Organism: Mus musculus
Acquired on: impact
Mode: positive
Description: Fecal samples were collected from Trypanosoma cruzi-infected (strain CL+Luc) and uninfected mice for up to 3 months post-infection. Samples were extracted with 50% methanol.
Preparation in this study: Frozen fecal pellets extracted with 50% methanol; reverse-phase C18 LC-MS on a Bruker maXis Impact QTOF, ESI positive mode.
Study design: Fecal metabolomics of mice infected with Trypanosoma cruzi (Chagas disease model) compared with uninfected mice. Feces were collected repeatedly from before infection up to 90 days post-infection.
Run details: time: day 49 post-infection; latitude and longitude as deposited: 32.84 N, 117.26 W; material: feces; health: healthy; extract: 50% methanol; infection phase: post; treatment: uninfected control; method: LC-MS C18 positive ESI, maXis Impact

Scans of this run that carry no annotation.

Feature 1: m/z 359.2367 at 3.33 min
mz=86.1006 int=100
mz=200.1431 int=44
mz=141.1059 int=41
mz=155.1221 int=38
mz=183.1167 int=36
mz=212.0950 int=33
mz=110.0758 int=32
mz=166.0900 int=29
mz=187.1119 int=25
mz=201.1275 int=22

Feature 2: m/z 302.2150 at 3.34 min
mz=86.1009 int=100
mz=143.1217 int=73
mz=132.1059 int=19
mz=189.1278 int=9
mz=171.1144 int=6
mz=144.1240 int=6
mz=218.1583 int=6
mz=87.1041 int=5
mz=69.0752 int=3
mz=75.0600 int=3

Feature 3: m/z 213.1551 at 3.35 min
mz=135.1206 int=100
mz=93.0740 int=30
mz=79.0594 int=18
mz=107.0894 int=16
mz=133.1051 int=13
mz=91.0588 int=11
mz=136.1241 int=7
mz=149.1365 int=5
mz=83.0539 int=5
mz=97.0684 int=4

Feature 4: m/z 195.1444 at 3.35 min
mz=135.1206 int=100
mz=93.0740 int=26
mz=107.0895 int=16
mz=79.0596 int=14
mz=105.0488 int=12
mz=91.0584 int=10
mz=133.1037 int=10
mz=83.0545 int=6
mz=105.0738 int=5
mz=95.0543 int=5

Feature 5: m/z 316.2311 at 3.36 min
mz=86.1008 int=100
mz=188.0742 int=62
mz=157.1371 int=42
mz=132.1055 int=31
mz=146.0629 int=29
mz=203.1423 int=15
mz=120.0854 int=11
mz=144.0866 int=11
mz=110.0755 int=11
mz=159.0971 int=9

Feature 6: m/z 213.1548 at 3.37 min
mz=135.1207 int=100
mz=93.0742 int=27
mz=107.0887 int=21
mz=133.1048 int=20
mz=79.0587 int=16
mz=91.0584 int=9
mz=105.0737 int=7
mz=97.0690 int=6
mz=81.0743 int=6
mz=105.0493 int=6

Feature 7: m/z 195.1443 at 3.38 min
mz=135.1209 int=100
mz=133.1044 int=29
mz=135.0492 int=24
mz=105.0742 int=22
mz=93.0739 int=18
mz=79.0591 int=17
mz=91.0591 int=16
mz=107.0895 int=16
mz=107.0524 int=13
mz=105.0496 int=13

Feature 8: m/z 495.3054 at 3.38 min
mz=495.2982 int=100
mz=493.2825 int=37
mz=229.1580 int=32
mz=265.0902 int=29
mz=466.2726 int=27
mz=155.1212 int=23
mz=237.1261 int=13
mz=478.2715 int=12
mz=421.2137 int=11
mz=229.2049 int=10

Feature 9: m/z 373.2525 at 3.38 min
mz=86.1009 int=100
mz=197.1318 int=58
mz=215.1425 int=47
mz=243.1374 int=29
mz=242.1524 int=28
mz=132.1037 int=27
mz=120.0841 int=19
mz=102.0590 int=15
mz=84.0495 int=13
mz=131.1220 int=13

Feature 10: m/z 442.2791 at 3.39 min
mz=206.1206 int=100
mz=205.1365 int=19
mz=277.1942 int=17
mz=207.1236 int=15
mz=107.0530 int=13
mz=276.2096 int=12
mz=294.2201 int=11
mz=425.2455 int=9
mz=220.1361 int=8
mz=72.0857 int=6

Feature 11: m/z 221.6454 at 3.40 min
mz=107.0531 int=100
mz=162.0585 int=42
mz=206.1207 int=21
mz=108.0566 int=8
mz=144.0479 int=8
mz=121.0690 int=5
mz=134.0638 int=4
mz=105.0490 int=4
mz=163.0632 int=4
mz=72.0854 int=3

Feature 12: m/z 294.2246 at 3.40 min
mz=206.1199 int=100
mz=177.0147 int=52
mz=235.0023 int=48
mz=107.0531 int=45
mz=181.1006 int=24
mz=110.0751 int=12
mz=163.0909 int=11
mz=149.0639 int=9
mz=277.1928 int=9
mz=207.1241 int=8

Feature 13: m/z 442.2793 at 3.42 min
mz=206.1204 int=100
mz=205.1364 int=19
mz=277.1937 int=16
mz=207.1234 int=14
mz=107.0529 int=12
mz=276.2094 int=12
mz=294.2197 int=11
mz=425.2449 int=8
mz=220.1357 int=7
mz=72.0858 int=6

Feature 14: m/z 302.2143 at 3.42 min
mz=86.1007 int=100
mz=143.1212 int=92
mz=120.0852 int=11
mz=167.0731 int=11
mz=132.1045 int=11
mz=144.1246 int=6
mz=129.1064 int=5
mz=87.1040 int=5
mz=110.0743 int=4
mz=70.0714 int=4

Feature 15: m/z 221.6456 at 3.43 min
mz=107.0530 int=100
mz=162.0583 int=49
mz=206.1200 int=20
mz=144.0475 int=8
mz=134.0635 int=6
mz=108.0561 int=5
mz=116.0529 int=5
mz=163.0624 int=4
mz=72.0855 int=4
mz=121.0679 int=4

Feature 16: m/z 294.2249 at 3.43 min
mz=206.1205 int=100
mz=177.0142 int=60
mz=235.0022 int=49
mz=110.0743 int=28
mz=120.0840 int=25
mz=107.0526 int=19
mz=72.0868 int=18
mz=84.0857 int=15
mz=181.0975 int=14
mz=86.0991 int=13

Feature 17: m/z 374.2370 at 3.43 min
mz=86.1011 int=100
mz=243.1369 int=55
mz=120.0844 int=43
mz=132.1053 int=41
mz=197.1319 int=38
mz=215.1425 int=35
mz=116.0749 int=17
mz=102.0589 int=15
mz=84.0485 int=15
mz=157.1367 int=14

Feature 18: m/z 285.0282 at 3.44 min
mz=108.0482 int=100
mz=156.0145 int=93
mz=92.0535 int=64
mz=152.0201 int=59
mz=132.0149 int=11
mz=110.0643 int=10
mz=130.0199 int=9
mz=120.0593 int=6
mz=153.0231 int=6
mz=157.0175 int=5

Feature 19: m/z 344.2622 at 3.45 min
mz=86.1009 int=100
mz=229.1575 int=72
mz=185.1677 int=57
mz=70.0704 int=27
mz=72.0858 int=18
mz=183.1527 int=13
mz=245.1887 int=11
mz=187.1473 int=8
mz=230.1618 int=7
mz=186.1702 int=5

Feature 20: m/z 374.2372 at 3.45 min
mz=86.1011 int=100
mz=120.0841 int=73
mz=197.1311 int=43
mz=243.1365 int=39
mz=116.0744 int=37
mz=136.0795 int=27
mz=215.1420 int=25
mz=132.1054 int=25
mz=233.1672 int=16
mz=84.0856 int=13

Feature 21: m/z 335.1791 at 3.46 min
mz=120.0838 int=100
mz=86.1010 int=72
mz=166.0901 int=48
mz=112.0905 int=26
mz=207.0674 int=25
mz=177.1037 int=19
mz=70.0705 int=18
mz=110.0752 int=18
mz=164.0745 int=15
mz=143.1211 int=15

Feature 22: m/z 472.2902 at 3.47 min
mz=236.1310 int=100
mz=206.1206 int=93
mz=137.0632 int=23
mz=235.1469 int=20
mz=455.2558 int=17
mz=277.1941 int=17
mz=307.2047 int=17
mz=237.1344 int=17
mz=306.2198 int=15
mz=205.1363 int=14

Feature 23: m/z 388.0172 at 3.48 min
mz=235.0021 int=100
mz=236.0065 int=19
mz=126.0253 int=10
mz=236.9996 int=8
mz=177.0153 int=6
mz=212.0073 int=4
mz=108.0155 int=2
mz=193.9772 int=2
mz=238.0034 int=1
mz=319.1745 int=1

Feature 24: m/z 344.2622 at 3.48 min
mz=86.1008 int=100
mz=229.1578 int=81
mz=185.1680 int=42
mz=70.0707 int=21
mz=298.0748 int=19
mz=72.0857 int=16
mz=183.1524 int=14
mz=120.0854 int=10
mz=187.1475 int=10
mz=266.0454 int=10

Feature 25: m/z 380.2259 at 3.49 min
mz=187.1473 int=100
mz=142.1266 int=18
mz=86.1006 int=18
mz=101.0749 int=10
mz=120.0841 int=10
mz=188.1505 int=9
mz=143.1224 int=7
mz=166.0893 int=5
mz=74.0655 int=4
mz=215.1418 int=3

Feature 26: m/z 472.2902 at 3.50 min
mz=236.1309 int=100
mz=206.1203 int=96
mz=137.0629 int=26
mz=235.1468 int=19
mz=277.1936 int=17
mz=205.1366 int=16
mz=307.2048 int=16
mz=237.1336 int=16
mz=455.2553 int=15
mz=207.1230 int=14

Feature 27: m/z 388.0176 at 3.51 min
mz=235.0018 int=100
mz=236.0067 int=17
mz=126.0257 int=8
mz=177.0158 int=7
mz=236.9978 int=7
mz=319.1735 int=3
mz=212.0068 int=3
mz=86.1010 int=2
mz=157.1371 int=2
mz=120.0843 int=1

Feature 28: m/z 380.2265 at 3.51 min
mz=187.1470 int=100
mz=86.1008 int=39
mz=142.1267 int=21
mz=120.0841 int=20
mz=166.0893 int=12
mz=110.0755 int=11
mz=101.0754 int=11
mz=188.1497 int=9
mz=143.1228 int=7
mz=267.1354 int=7

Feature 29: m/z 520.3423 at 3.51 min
mz=133.0893 int=100
mz=89.0638 int=79
mz=177.1147 int=43
mz=120.0848 int=30
mz=86.0999 int=28
mz=110.0748 int=21
mz=136.0791 int=19
mz=235.1117 int=18
mz=503.3082 int=18
mz=201.1268 int=17

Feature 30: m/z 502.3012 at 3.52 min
mz=236.1303 int=100
mz=307.2038 int=21
mz=235.1466 int=19
mz=137.0628 int=19
mz=306.2193 int=17
mz=237.1337 int=17
mz=324.2299 int=14
mz=485.2668 int=11
mz=250.1458 int=8
mz=253.1565 int=7

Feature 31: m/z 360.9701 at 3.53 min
mz=235.0016 int=100
mz=281.0065 int=67
mz=177.0142 int=27
mz=193.9760 int=17
mz=136.0787 int=13
mz=236.0057 int=10
mz=236.9998 int=8
mz=120.0838 int=7
mz=282.0098 int=6
mz=283.0041 int=4

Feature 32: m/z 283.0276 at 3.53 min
mz=152.0194 int=100
mz=235.0016 int=28
mz=132.0154 int=16
mz=177.0150 int=10
mz=153.0231 int=9
mz=108.0482 int=7
mz=281.0060 int=6
mz=156.0134 int=6
mz=86.0102 int=5
mz=193.9759 int=5

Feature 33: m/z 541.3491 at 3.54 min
mz=206.1200 int=100
mz=171.1516 int=88
mz=100.0796 int=85
mz=277.1923 int=49
mz=539.2684 int=23
mz=393.2852 int=21
mz=229.1560 int=18
mz=120.0840 int=18
mz=425.2442 int=17
mz=375.2770 int=15

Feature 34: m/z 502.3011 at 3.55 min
mz=236.1307 int=100
mz=137.0630 int=19
mz=235.1464 int=16
mz=307.2036 int=16
mz=237.1336 int=15
mz=306.2200 int=14
mz=324.2300 int=12
mz=485.2660 int=8
mz=250.1464 int=6
mz=253.1564 int=6

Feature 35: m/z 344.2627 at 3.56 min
mz=86.1010 int=100
mz=185.1681 int=56
mz=72.0857 int=34
mz=245.1888 int=22
mz=120.0848 int=9
mz=213.1635 int=9
mz=110.0747 int=7
mz=132.1050 int=6
mz=229.1559 int=5
mz=199.1850 int=5

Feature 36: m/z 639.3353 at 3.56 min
mz=263.1412 int=100
mz=295.1666 int=61
mz=265.1573 int=46
mz=323.1622 int=42
mz=293.1507 int=39
mz=313.1767 int=35
mz=116.0743 int=33
mz=120.0844 int=27
mz=440.2188 int=26
mz=331.1891 int=23

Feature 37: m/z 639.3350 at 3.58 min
mz=263.1416 int=100
mz=295.1675 int=60
mz=313.1779 int=60
mz=323.1625 int=51
mz=331.1882 int=45
mz=116.0744 int=34
mz=279.1360 int=34
mz=341.1727 int=33
mz=265.1567 int=32
mz=293.1521 int=30

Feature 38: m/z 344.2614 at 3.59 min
mz=86.1013 int=100
mz=185.1678 int=76
mz=120.0850 int=45
mz=110.0744 int=36
mz=284.0577 int=33
mz=72.0858 int=25
mz=256.0643 int=25
mz=173.1330 int=21
mz=229.1581 int=16
mz=84.0851 int=16

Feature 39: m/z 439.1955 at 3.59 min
mz=147.0477 int=100
mz=204.1052 int=75
mz=292.2050 int=45
mz=206.1203 int=35
mz=323.0939 int=34
mz=201.0581 int=21
mz=275.1778 int=20
mz=256.0633 int=11
mz=148.0509 int=10
mz=422.1648 int=9

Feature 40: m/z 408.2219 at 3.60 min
mz=120.0844 int=100
mz=86.1008 int=90
mz=215.1409 int=62
mz=166.0890 int=52
mz=110.0760 int=48
mz=136.0801 int=47
mz=102.0584 int=38
mz=197.1320 int=27
mz=277.1205 int=23
mz=282.1236 int=21

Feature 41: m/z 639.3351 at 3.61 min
mz=263.1418 int=100
mz=295.1678 int=68
mz=313.1781 int=63
mz=331.1886 int=47
mz=323.1628 int=47
mz=265.1574 int=38
mz=116.0746 int=35
mz=341.1732 int=34
mz=293.1522 int=33
mz=279.1368 int=32

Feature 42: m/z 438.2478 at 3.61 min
mz=147.0477 int=100
mz=204.1049 int=64
mz=292.2047 int=46
mz=275.1784 int=21
mz=205.1081 int=11
mz=148.0516 int=10
mz=438.2427 int=9
mz=293.2086 int=9
mz=119.0528 int=8
mz=206.1203 int=8

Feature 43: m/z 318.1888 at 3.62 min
mz=159.0952 int=100
mz=132.0841 int=40
mz=144.0851 int=28
mz=130.0688 int=17
mz=170.0637 int=12
mz=158.1205 int=10
mz=120.0840 int=7
mz=146.0632 int=7
mz=301.1541 int=7
mz=142.0682 int=6

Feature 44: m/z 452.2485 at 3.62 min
mz=146.0846 int=100
mz=100.0798 int=32
mz=259.1683 int=24
mz=86.1009 int=17
mz=120.0843 int=15
mz=147.0888 int=11
mz=156.0710 int=9
mz=166.0906 int=6
mz=213.1604 int=5
mz=229.1573 int=5

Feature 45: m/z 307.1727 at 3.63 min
mz=164.0741 int=100
mz=136.0794 int=67
mz=138.0950 int=56
mz=152.0747 int=10
mz=165.0768 int=8
mz=124.0795 int=6
mz=137.0824 int=6
mz=126.0951 int=5
mz=139.0977 int=4
mz=182.0835 int=4

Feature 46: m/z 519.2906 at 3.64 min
mz=211.1475 int=100
mz=116.0743 int=64
mz=263.1413 int=62
mz=120.0844 int=60
mz=239.1423 int=48
mz=229.1580 int=39
mz=257.1530 int=24
mz=86.1013 int=20
mz=206.1207 int=16
mz=212.1495 int=14

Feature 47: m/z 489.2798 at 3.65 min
mz=199.1473 int=100
mz=227.1418 int=36
mz=120.0848 int=35
mz=145.0644 int=29
mz=116.0743 int=29
mz=263.1423 int=23
mz=171.1520 int=20
mz=98.1006 int=15
mz=86.1005 int=12
mz=200.1488 int=11

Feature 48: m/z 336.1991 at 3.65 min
mz=120.0841 int=100
mz=143.1215 int=72
mz=86.1006 int=53
mz=110.0758 int=14
mz=166.0903 int=13
mz=121.0882 int=9
mz=177.1076 int=8
mz=107.0538 int=8
mz=148.0799 int=8
mz=124.0802 int=7

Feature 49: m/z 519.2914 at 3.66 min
mz=211.1467 int=100
mz=116.0742 int=62
mz=120.0845 int=60
mz=263.1417 int=60
mz=239.1413 int=40
mz=229.1573 int=35
mz=257.1526 int=20
mz=86.1007 int=20
mz=231.1728 int=13
mz=264.1451 int=12

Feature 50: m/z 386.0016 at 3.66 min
mz=278.9917 int=100
mz=232.9856 int=18
mz=189.0151 int=17
mz=260.9802 int=16
mz=279.9949 int=14
mz=280.9876 int=8
mz=181.9758 int=7
mz=265.0885 int=4
mz=120.0845 int=4
mz=193.9768 int=2

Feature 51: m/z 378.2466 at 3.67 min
mz=86.1009 int=100
mz=185.1687 int=86
mz=120.0851 int=69
mz=166.0895 int=24
mz=72.0858 int=23
mz=176.1115 int=16
mz=187.1471 int=16
mz=229.1569 int=15
mz=217.1388 int=10
mz=172.1176 int=10

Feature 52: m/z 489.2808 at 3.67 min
mz=199.1470 int=100
mz=145.0638 int=56
mz=120.0845 int=46
mz=227.1425 int=35
mz=116.0745 int=35
mz=263.1418 int=22
mz=171.1529 int=21
mz=86.1011 int=18
mz=98.1008 int=17
mz=200.1504 int=16

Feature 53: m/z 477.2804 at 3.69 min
mz=187.1474 int=100
mz=120.0845 int=39
mz=263.1421 int=32
mz=116.0744 int=31
mz=215.1421 int=30
mz=188.1506 int=11
mz=264.1450 int=6
mz=86.1010 int=6
mz=354.2295 int=5
mz=121.0880 int=4

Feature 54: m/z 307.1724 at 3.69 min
mz=164.0740 int=100
mz=136.0794 int=63
mz=138.0950 int=51
mz=124.0793 int=11
mz=152.0742 int=9
mz=165.0770 int=8
mz=166.0890 int=8
mz=126.0955 int=8
mz=137.0819 int=5
mz=228.0515 int=5

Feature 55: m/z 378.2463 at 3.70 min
mz=120.0845 int=100
mz=263.1430 int=46
mz=86.1012 int=36
mz=233.1671 int=18
mz=249.9896 int=17
mz=70.0699 int=17
mz=229.1591 int=17
mz=185.1683 int=16
mz=295.9927 int=16
mz=176.1106 int=14

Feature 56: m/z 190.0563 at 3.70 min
mz=144.0480 int=100
mz=162.0585 int=98
mz=116.0527 int=75
mz=145.0518 int=9
mz=89.0419 int=9
mz=117.0555 int=5
mz=163.0626 int=4
mz=146.0600 int=2
mz=172.0418 int=2
mz=99.0258 int=2

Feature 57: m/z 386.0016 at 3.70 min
mz=278.9919 int=100
mz=180.1052 int=46
mz=120.0846 int=25
mz=232.9864 int=22
mz=189.0155 int=18
mz=110.0753 int=14
mz=279.9934 int=11
mz=260.9796 int=10
mz=86.1000 int=10
mz=181.9765 int=9

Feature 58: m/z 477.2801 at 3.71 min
mz=187.1474 int=100
mz=120.0846 int=40
mz=116.0745 int=32
mz=263.1417 int=29
mz=215.1422 int=27
mz=188.1504 int=11
mz=86.1010 int=6
mz=264.1450 int=5
mz=142.1259 int=5
mz=121.0879 int=4

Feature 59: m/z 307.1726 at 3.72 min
mz=164.0740 int=100
mz=136.0797 int=69
mz=138.0953 int=47
mz=124.0791 int=11
mz=152.0745 int=10
mz=166.0890 int=9
mz=126.0952 int=9
mz=165.0773 int=8
mz=162.0594 int=5
mz=137.0835 int=4

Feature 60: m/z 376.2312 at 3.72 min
mz=263.1417 int=100
mz=120.0844 int=92
mz=70.0706 int=33
mz=86.1010 int=20
mz=229.1575 int=15
mz=264.1460 int=13
mz=219.1508 int=10
mz=217.1384 int=10
mz=279.1727 int=9
mz=149.0648 int=8

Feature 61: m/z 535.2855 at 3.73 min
mz=245.1523 int=100
mz=263.1418 int=66
mz=132.0688 int=56
mz=116.0745 int=47
mz=120.0843 int=41
mz=273.1467 int=39
mz=225.1626 int=35
mz=253.1573 int=20
mz=86.1008 int=14
mz=246.1553 int=13

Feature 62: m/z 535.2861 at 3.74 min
mz=245.1523 int=100
mz=263.1418 int=67
mz=132.0694 int=62
mz=116.0744 int=52
mz=120.0845 int=46
mz=225.1627 int=43
mz=273.1469 int=34
mz=253.1581 int=20
mz=86.1008 int=17
mz=130.0899 int=13

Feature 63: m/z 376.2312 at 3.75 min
mz=120.0850 int=100
mz=263.1418 int=32
mz=86.1013 int=27
mz=185.1690 int=17
mz=70.0703 int=15
mz=72.0861 int=14
mz=279.1730 int=14
mz=229.1583 int=13
mz=166.0897 int=11
mz=159.0964 int=10

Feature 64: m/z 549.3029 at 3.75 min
mz=146.0846 int=100
mz=259.1680 int=73
mz=263.1417 int=51
mz=287.1628 int=38
mz=116.0743 int=33
mz=239.1786 int=29
mz=120.0844 int=24
mz=100.0797 int=13
mz=267.1729 int=12
mz=260.1710 int=10

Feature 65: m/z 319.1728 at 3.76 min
mz=146.0633 int=100
mz=246.1372 int=24
mz=257.1668 int=17
mz=247.1435 int=12
mz=301.1566 int=11
mz=147.0682 int=9
mz=120.0835 int=9
mz=128.0531 int=8
mz=231.1180 int=7
mz=162.0574 int=7

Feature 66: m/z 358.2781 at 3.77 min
mz=86.1011 int=100
mz=199.1836 int=41
mz=245.1888 int=15
mz=120.0846 int=9
mz=130.0894 int=8
mz=132.1048 int=8
mz=227.1793 int=7
mz=137.0630 int=6
mz=87.1046 int=5
mz=84.0871 int=4

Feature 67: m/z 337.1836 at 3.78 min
mz=164.0742 int=100
mz=136.0790 int=34
mz=182.0846 int=21
mz=124.0799 int=15
mz=165.0770 int=8
mz=137.0817 int=4
mz=120.0847 int=3
mz=126.0965 int=2
mz=166.0878 int=2
mz=152.0737 int=2

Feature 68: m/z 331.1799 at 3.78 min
mz=259.1542 int=100
mz=260.1570 int=12
mz=110.0751 int=4
mz=269.1945 int=3
mz=267.1150 int=3
mz=131.0892 int=2
mz=201.1107 int=2
mz=120.0832 int=2
mz=164.0748 int=2
mz=119.0879 int=2

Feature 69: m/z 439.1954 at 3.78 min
mz=265.0882 int=100
mz=120.0847 int=76
mz=439.1963 int=69
mz=137.0632 int=65
mz=229.1579 int=49
mz=86.1012 int=38
mz=422.1627 int=38
mz=136.0793 int=38
mz=201.0564 int=33
mz=291.0698 int=30

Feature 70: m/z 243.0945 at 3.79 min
mz=172.0903 int=100
mz=198.0692 int=84
mz=216.0796 int=62
mz=170.0747 int=24
mz=145.0796 int=19
mz=200.0845 int=12
mz=130.0685 int=11
mz=173.0931 int=9
mz=199.0725 int=7
mz=103.0578 int=5

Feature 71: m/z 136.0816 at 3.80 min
mz=91.0584 int=100
mz=118.0690 int=49
mz=117.0605 int=40
mz=119.0724 int=7
mz=90.0503 int=5
mz=92.0620 int=5
mz=105.0504 int=4

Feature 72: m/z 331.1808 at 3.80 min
mz=259.1540 int=100
mz=269.1904 int=8
mz=287.2020 int=8
mz=241.1970 int=8
mz=260.1607 int=7
mz=211.1522 int=4
mz=251.1810 int=4
mz=137.0990 int=3
mz=133.1035 int=3
mz=120.0834 int=3

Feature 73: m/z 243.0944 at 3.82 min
mz=172.0900 int=100
mz=198.0691 int=78
mz=216.0798 int=73
mz=170.0746 int=27
mz=145.0794 int=21
mz=200.0855 int=15
mz=130.0680 int=12
mz=199.0710 int=9
mz=103.0576 int=8
mz=173.0930 int=8

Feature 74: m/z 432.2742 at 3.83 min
mz=120.0841 int=100
mz=143.1214 int=45
mz=136.0794 int=42
mz=86.1006 int=41
mz=116.0735 int=31
mz=229.1572 int=23
mz=279.0991 int=18
mz=263.1383 int=15
mz=187.1107 int=15
mz=147.1169 int=12

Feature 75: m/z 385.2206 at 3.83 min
mz=220.1357 int=100
mz=237.1626 int=48
mz=107.0529 int=39
mz=180.1043 int=18
mz=221.1385 int=15
mz=149.0635 int=12
mz=238.1651 int=6
mz=72.0854 int=6
mz=120.0844 int=4
mz=385.2162 int=4

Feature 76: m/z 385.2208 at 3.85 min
mz=220.1354 int=100
mz=107.0528 int=49
mz=237.1625 int=42
mz=180.1048 int=37
mz=149.0627 int=18
mz=221.1393 int=11
mz=72.0862 int=7
mz=238.1653 int=5
mz=120.0837 int=5
mz=283.1004 int=5

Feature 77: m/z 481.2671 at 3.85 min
mz=356.2455 int=100
mz=126.0256 int=50
mz=231.1617 int=32
mz=85.0329 int=28
mz=269.1781 int=22
mz=302.1449 int=22
mz=357.2476 int=21
mz=149.1360 int=19
mz=120.0833 int=19
mz=225.1630 int=17

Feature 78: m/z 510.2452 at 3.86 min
mz=357.2264 int=100
mz=273.1690 int=43
mz=331.2115 int=40
mz=260.0597 int=35
mz=215.1290 int=33
mz=376.1421 int=26
mz=434.1833 int=24
mz=120.0848 int=24
mz=188.0379 int=23
mz=157.9911 int=23

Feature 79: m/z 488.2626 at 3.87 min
mz=238.0771 int=100
mz=180.0356 int=38
mz=108.0142 int=29
mz=86.1012 int=24
mz=166.0560 int=24
mz=243.1362 int=24
mz=152.0406 int=22
mz=215.1427 int=17
mz=120.0839 int=17
mz=245.1884 int=12

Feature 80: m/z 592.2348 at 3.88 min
mz=209.1352 int=100
mz=333.2234 int=64
mz=476.2474 int=61
mz=351.2343 int=47
mz=334.2267 int=20
mz=458.2371 int=20
mz=477.2508 int=19
mz=126.0256 int=19
mz=210.1384 int=16
mz=227.1454 int=14

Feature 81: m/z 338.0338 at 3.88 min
mz=235.0023 int=100
mz=164.0737 int=67
mz=182.0845 int=18
mz=136.0796 int=18
mz=124.0792 int=16
mz=236.0073 int=14
mz=165.0767 int=13
mz=130.0684 int=12
mz=123.0462 int=12
mz=289.1558 int=7

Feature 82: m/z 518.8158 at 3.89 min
mz=229.1576 int=100
mz=120.0853 int=63
mz=263.1416 int=42
mz=211.1466 int=35
mz=86.1010 int=35
mz=116.0738 int=30
mz=239.1415 int=29
mz=257.1509 int=26
mz=147.1169 int=24
mz=260.1979 int=20

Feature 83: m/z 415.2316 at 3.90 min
mz=220.1359 int=100
mz=250.1461 int=81
mz=137.0631 int=79
mz=237.1624 int=55
mz=267.1724 int=50
mz=107.0528 int=33
mz=221.1392 int=15
mz=251.1496 int=14
mz=72.0857 int=13
mz=179.0732 int=13

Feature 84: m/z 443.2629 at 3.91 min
mz=206.1202 int=100
mz=295.2037 int=37
mz=130.1261 int=24
mz=278.1779 int=22
mz=107.0529 int=15
mz=207.1233 int=14
mz=277.1926 int=8
mz=296.2075 int=7
mz=149.0632 int=5
mz=279.1801 int=5

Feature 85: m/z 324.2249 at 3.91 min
mz=133.1049 int=100
mz=105.0733 int=42
mz=147.1201 int=32
mz=131.0891 int=27
mz=149.0992 int=25
mz=86.1007 int=25
mz=119.0894 int=19
mz=175.1137 int=19
mz=151.0784 int=19
mz=91.0581 int=18

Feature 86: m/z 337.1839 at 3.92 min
mz=164.0738 int=100
mz=136.0793 int=35
mz=124.0796 int=20
mz=182.0846 int=20
mz=165.0779 int=7
mz=181.1007 int=3
mz=138.0948 int=3
mz=137.0822 int=3
mz=235.0017 int=2
mz=125.0831 int=2

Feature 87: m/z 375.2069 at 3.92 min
mz=303.1801 int=100
mz=304.1849 int=16
mz=120.0846 int=3
mz=245.1403 int=2
mz=135.1197 int=2
mz=86.1011 int=2
mz=201.1239 int=2
mz=317.1914 int=1
mz=273.1630 int=1
mz=305.1836 int=1

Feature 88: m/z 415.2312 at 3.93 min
mz=220.1352 int=100
mz=137.0622 int=81
mz=250.1453 int=78
mz=267.1727 int=46
mz=237.1611 int=46
mz=107.0528 int=31
mz=143.1203 int=20
mz=221.1397 int=16
mz=251.1501 int=16
mz=72.0842 int=13

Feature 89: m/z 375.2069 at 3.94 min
mz=303.1794 int=100
mz=304.1818 int=19
mz=110.0757 int=6
mz=120.0835 int=5
mz=305.1829 int=4
mz=245.1400 int=3
mz=273.1621 int=3
mz=121.1053 int=3
mz=338.2602 int=3
mz=317.1898 int=2

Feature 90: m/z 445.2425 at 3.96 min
mz=250.1463 int=100
mz=267.1727 int=74
mz=137.0632 int=61
mz=251.1495 int=17
mz=268.1758 int=13
mz=179.0733 int=12
mz=138.0667 int=6
mz=72.0858 int=6
mz=249.1611 int=2
mz=252.1522 int=2

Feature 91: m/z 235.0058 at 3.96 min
mz=164.0195 int=100
mz=191.0312 int=50
mz=125.0090 int=44
mz=193.9747 int=38
mz=207.9918 int=35
mz=97.0151 int=34
mz=177.0150 int=31
mz=176.0072 int=17
mz=190.0245 int=14
mz=194.9822 int=13

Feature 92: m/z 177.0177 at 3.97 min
mz=177.0143 int=100
mz=159.0038 int=22
mz=97.0143 int=16
mz=122.9953 int=10
mz=125.0108 int=10
mz=150.0027 int=8
mz=143.0413 int=5

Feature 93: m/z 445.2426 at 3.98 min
mz=250.1464 int=100
mz=137.0632 int=74
mz=267.1729 int=67
mz=251.1495 int=17
mz=179.0733 int=14
mz=268.1760 int=11
mz=72.0857 int=7
mz=138.0666 int=7
mz=249.1620 int=2
mz=180.0769 int=2

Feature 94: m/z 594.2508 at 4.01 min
mz=478.2632 int=100
mz=335.2392 int=74
mz=460.2531 int=63
mz=462.2671 int=35
mz=479.2662 int=28
mz=208.0668 int=27
mz=126.0254 int=21
mz=336.2426 int=20
mz=461.2558 int=20
mz=353.2490 int=20

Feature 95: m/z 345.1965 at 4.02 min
mz=273.1691 int=100
mz=274.1725 int=12
mz=145.1064 int=2
mz=228.0490 int=2
mz=309.0919 int=2
mz=161.1341 int=1
mz=107.0525 int=1
mz=93.0742 int=1
mz=105.0742 int=1
mz=147.1246 int=1

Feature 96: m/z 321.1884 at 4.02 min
mz=164.0738 int=100
mz=136.0788 int=39
mz=138.0950 int=35
mz=131.0739 int=15
mz=152.0740 int=15
mz=165.0786 int=10
mz=124.0793 int=9
mz=139.0983 int=6
mz=196.0963 int=5
mz=244.0010 int=5

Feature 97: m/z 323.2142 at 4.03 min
mz=131.0738 int=100
mz=164.0733 int=59
mz=136.0796 int=58
mz=138.0939 int=43
mz=103.0791 int=29
mz=182.1196 int=14
mz=152.0737 int=12
mz=165.0776 int=9
mz=180.1075 int=8
mz=105.0729 int=7

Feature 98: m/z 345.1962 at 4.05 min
mz=273.1694 int=100
mz=274.1735 int=11
mz=215.1311 int=2
mz=275.1748 int=1
mz=267.2081 int=1
mz=119.0884 int=1
mz=121.1041 int=1
mz=273.1027 int=1

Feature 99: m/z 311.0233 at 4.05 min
mz=265.0128 int=100
mz=207.0242 int=68
mz=249.9894 int=53
mz=223.9871 int=44
mz=262.9994 int=34
mz=266.0185 int=26
mz=192.0001 int=15
mz=105.0733 int=13
mz=208.0280 int=12
mz=123.0837 int=12

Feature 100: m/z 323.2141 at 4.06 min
mz=131.0738 int=100
mz=103.0795 int=28
mz=149.0832 int=15
mz=148.0806 int=11
mz=167.0928 int=8
mz=59.0549 int=7
mz=132.0791 int=7
mz=85.0692 int=6
mz=138.0953 int=5
mz=73.0333 int=5

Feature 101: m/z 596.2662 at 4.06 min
mz=462.2686 int=100
mz=337.2546 int=46
mz=463.2722 int=30
mz=126.0256 int=14
mz=319.2438 int=14
mz=227.1458 int=13
mz=338.2582 int=12
mz=208.0667 int=11
mz=480.2793 int=8
mz=464.2696 int=8

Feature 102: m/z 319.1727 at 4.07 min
mz=148.0790 int=100
mz=194.0840 int=71
mz=166.0898 int=67
mz=134.0636 int=19
mz=176.0736 int=17
mz=149.0839 int=12
mz=135.0706 int=10
mz=195.0877 int=7
mz=106.0693 int=6
mz=136.0785 int=5

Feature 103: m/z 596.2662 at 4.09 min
mz=462.2685 int=100
mz=337.2544 int=48
mz=463.2716 int=30
mz=319.2443 int=16
mz=126.0253 int=15
mz=338.2575 int=13
mz=227.1457 int=13
mz=208.0666 int=12
mz=480.2783 int=8
mz=464.2696 int=7

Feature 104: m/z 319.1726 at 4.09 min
mz=148.0791 int=100
mz=194.0844 int=64
mz=166.0893 int=58
mz=134.0633 int=17
mz=176.0741 int=16
mz=149.0837 int=12
mz=135.0699 int=11
mz=195.0878 int=8
mz=106.0691 int=7
mz=136.0793 int=7

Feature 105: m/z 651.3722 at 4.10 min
mz=359.1977 int=100
mz=387.1923 int=71
mz=264.1261 int=66
mz=341.1869 int=63
mz=369.1828 int=52
mz=311.1776 int=48
mz=282.1360 int=46
mz=377.2079 int=42
mz=339.1720 int=42
mz=482.2657 int=37

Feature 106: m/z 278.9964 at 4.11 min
mz=189.0147 int=100
mz=232.9863 int=52
mz=181.9759 int=49
mz=235.0015 int=31
mz=260.9813 int=20
mz=177.0147 int=13
mz=193.9756 int=11
mz=190.0175 int=9
mz=233.9888 int=6
mz=176.0069 int=5

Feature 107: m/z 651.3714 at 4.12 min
mz=359.1986 int=100
mz=387.1934 int=70
mz=264.1253 int=59
mz=341.1880 int=56
mz=311.1783 int=44
mz=369.1817 int=42
mz=282.1363 int=41
mz=339.1723 int=38
mz=377.2092 int=37
mz=229.1580 int=34

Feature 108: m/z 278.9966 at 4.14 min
mz=189.0149 int=100
mz=235.0019 int=49
mz=232.9865 int=48
mz=181.9761 int=48
mz=177.0148 int=19
mz=260.9809 int=17
mz=193.9757 int=13
mz=190.0172 int=9
mz=176.0073 int=6
mz=233.9896 int=5

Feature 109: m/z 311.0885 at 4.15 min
mz=156.0803 int=100
mz=156.0150 int=42
mz=108.0484 int=35
mz=92.0538 int=20
mz=245.1057 int=13
mz=155.0719 int=10
mz=154.0647 int=9
mz=218.0258 int=8
mz=173.0618 int=7
mz=157.0828 int=6

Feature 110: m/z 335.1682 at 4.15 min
mz=257.1315 int=100
mz=285.1257 int=67
mz=243.1153 int=29
mz=229.1356 int=19
mz=303.1368 int=9
mz=124.0800 int=9
mz=229.0984 int=9
mz=258.1343 int=9
mz=228.0941 int=9
mz=215.0854 int=7

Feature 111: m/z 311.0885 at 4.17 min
mz=156.0805 int=100
mz=156.0151 int=41
mz=108.0483 int=39
mz=249.9891 int=29
mz=92.0539 int=22
mz=265.0125 int=22
mz=207.0255 int=17
mz=154.0648 int=11
mz=223.9862 int=10
mz=245.1058 int=10

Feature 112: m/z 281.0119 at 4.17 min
mz=235.0023 int=100
mz=189.0149 int=66
mz=278.9918 int=63
mz=177.0151 int=37
mz=232.9865 int=35
mz=181.9766 int=32
mz=193.9761 int=20
mz=260.9811 int=12
mz=236.0057 int=11
mz=190.0175 int=8

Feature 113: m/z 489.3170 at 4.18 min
mz=233.1676 int=100
mz=120.0843 int=49
mz=261.1625 int=41
mz=86.1007 int=27
mz=116.0746 int=21
mz=234.1705 int=19
mz=229.1573 int=19
mz=262.1650 int=9
mz=345.1468 int=8
mz=168.0689 int=5

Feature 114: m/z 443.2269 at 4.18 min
mz=177.0582 int=100
mz=145.0318 int=39
mz=267.1733 int=22
mz=250.1465 int=15
mz=178.0614 int=13
mz=137.0630 int=7
mz=117.0369 int=5
mz=268.1766 int=4
mz=149.0629 int=4
mz=146.0354 int=3

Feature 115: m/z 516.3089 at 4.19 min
mz=126.0257 int=100
mz=337.2551 int=66
mz=462.2695 int=64
mz=355.2653 int=28
mz=480.2797 int=26
mz=161.1360 int=25
mz=159.1200 int=23
mz=208.0666 int=23
mz=319.2451 int=22
mz=463.2728 int=19

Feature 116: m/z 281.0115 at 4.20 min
mz=235.0022 int=100
mz=189.0148 int=56
mz=278.9917 int=54
mz=177.0151 int=36
mz=232.9866 int=29
mz=181.9760 int=29
mz=193.9758 int=18
mz=236.0051 int=12
mz=260.9815 int=9
mz=236.9989 int=6

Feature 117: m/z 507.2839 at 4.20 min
mz=382.2608 int=100
mz=221.1569 int=53
mz=126.0260 int=44
mz=383.2640 int=28
mz=203.1459 int=22
mz=144.1051 int=17
mz=175.1518 int=17
mz=381.2776 int=17
mz=185.1354 int=15
mz=137.1001 int=11

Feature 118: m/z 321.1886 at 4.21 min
mz=150.0949 int=100
mz=136.0793 int=95
mz=168.1052 int=77
mz=108.0845 int=76
mz=148.0796 int=44
mz=126.0950 int=40
mz=178.0893 int=39
mz=166.0887 int=31
mz=194.0841 int=29
mz=196.0997 int=23
